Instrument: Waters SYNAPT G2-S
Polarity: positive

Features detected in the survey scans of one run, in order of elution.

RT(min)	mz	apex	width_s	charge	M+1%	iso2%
1.20	331.078	5.9e2	13	-	-	-
1.20	471.086	5.9e2	21	-	-	-
1.20	198.075	5.8e2	22	-	-	-
1.20	419.146	5.7e2	13	-	-	-
1.20	294.168	5.0e2	9	-	-	-
1.20	323.159	4.0e2	8	-	-	-
1.21	251.149	2.2e3	9	-	-	-
1.21	405.133	1.0e3	20	-	-	-
1.21	134.071	9.4e2	13	-	-	-
1.21	313.132	9.1e2	22	-	-	-
1.21	224.061	7.9e2	20	-	-	-
1.21	306.131	7.8e2	21	-	-	-
1.21	268.093	6.7e2	15	-	-	-
1.21	223.108	5.7e2	8	-	-	-
1.21	202.143	5.7e2	27	-	-	-
1.21	271.095	5.2e2	5	-	-	-
1.21	201.124	5.2e2	12	-	-	-
1.21	234.084	4.7e2	9	-	-	-
1.21	439.229	3.8e2	8	-	-	-
1.23	355.099	1.9e3	20	-	-	-
1.23	242.102	1.5e3	19	-	-	-
1.23	292.060	1.2e3	11	-	-	-
1.23	285.134	1.1e3	13	-	-	-
1.23	439.192	8.8e2	18	-	-	-
1.23	232.027	7.7e2	13	-	-	-
1.23	343.135	5.4e2	10	-	-	-
1.23	203.081	4.9e2	8	-	-	-
1.23	381.114	4.2e2	11	-	-	-
1.25	272.091	1.4e3	23	-	-	-
1.25	212.103	1.2e3	12	-	-	-
1.25	358.146	1.1e3	15	-	-	-
1.25	455.072	1.0e3	6	-	-	-
1.25	439.099	1.0e3	9	-	-	-
1.25	228.099	9.7e2	12	-	-	-
1.25	371.072	9.3e2	17	-	-	-
1.25	192.086	7.9e2	17	-	-	-
1.25	275.100	5.6e2	10	-	-	-
1.25	231.111	5.1e2	10	-	-	-
1.25	183.075	4.8e2	8	-	-	-
1.25	411.181	4.6e2	7	-	-	-
1.25	193.120	4.5e2	15	-	-	-
1.27	417.115	1.9e3	6	-	-	-
1.27	267.077	1.4e3	17	-	-	-
1.27	216.063	1.0e3	15	-	-	-
1.27	315.104	9.7e2	16	-	-	-
1.27	291.120	7.7e2	15	-	-	-
1.27	311.146	6.4e2	11	-	-	-
1.27	467.060	6.2e2	12	-	-	-
1.27	163.075	5.9e2	15	-	-	-
1.27	252.094	5.0e2	11	-	-	-
1.27	283.050	4.9e2	10	-	-	-
1.27	267.120	4.3e2	9	-	-	-
1.27	274.077	4.0e2	10	-	-	-
1.28	156.084	2.2e3	7	-	-	-
1.28	425.155	2.2e3	21	-	-	-
1.28	329.156	1.6e3	22	-	-	-
1.28	226.068	1.5e3	19	-	-	-
1.28	324.058	1.5e3	10	-	-	-
1.28	397.145	1.4e3	8	-	-	-
1.28	112.076	1.3e3	48	-	-	-
1.28	437.100	1.2e3	16	-	-	-
1.28	325.144	1.1e3	8	-	-	-
1.28	180.087	1.0e3	24	-	-	-
1.28	427.172	9.0e2	20	-	-	-
1.28	157.097	7.8e2	29	-	-	-
1.28	425.100	7.6e2	12	-	-	-
1.28	336.105	7.2e2	10	-	-	-
1.28	308.085	6.8e2	8	-	-	-
1.28	323.182	6.7e2	19	-	-	-
1.28	180.066	6.7e2	29	-	-	-
1.28	203.109	6.6e2	11	-	-	-
1.28	251.138	6.3e2	14	-	-	-
1.28	193.072	6.3e2	16	-	-	-
1.28	356.102	6.0e2	16	-	-	-
1.28	331.128	5.7e2	4	-	-	-
1.28	307.151	5.7e2	13	-	-	-
1.28	459.090	5.6e2	11	-	-	-
1.28	192.066	5.5e2	7	-	-	-
1.28	345.131	5.4e2	4	-	-	-
1.28	250.106	5.2e2	16	-	-	-
1.28	269.081	5.0e2	12	-	-	-
1.28	254.137	4.9e2	24	-	-	-
1.28	322.017	4.6e2	6	-	-	-
1.30	284.091	2.2e3	13	-	-	-
1.30	210.076	1.8e3	11	-	-	-
1.30	122.024	1.6e3	34	-	-	-
1.30	367.156	1.5e3	55	-	-	-
1.30	301.125	1.2e3	16	-	-	-
1.30	239.102	1.2e3	22	-	-	-
1.30	295.151	1.1e3	22	-	-	-
1.30	413.119	1.1e3	19	-	-	-
1.30	297.167	1.1e3	20	-	-	-
1.30	310.145	8.5e2	27	-	-	-
1.30	286.088	8.3e2	17	-	-	-
1.30	220.135	8.0e2	18	-	-	-
1.30	190.133	7.5e2	24	-	-	-
1.30	256.117	6.6e2	25	-	-	-
1.30	273.095	6.5e2	15	-	-	-
1.30	323.108	6.3e2	21	-	-	-
1.30	407.167	6.1e2	9	-	-	-
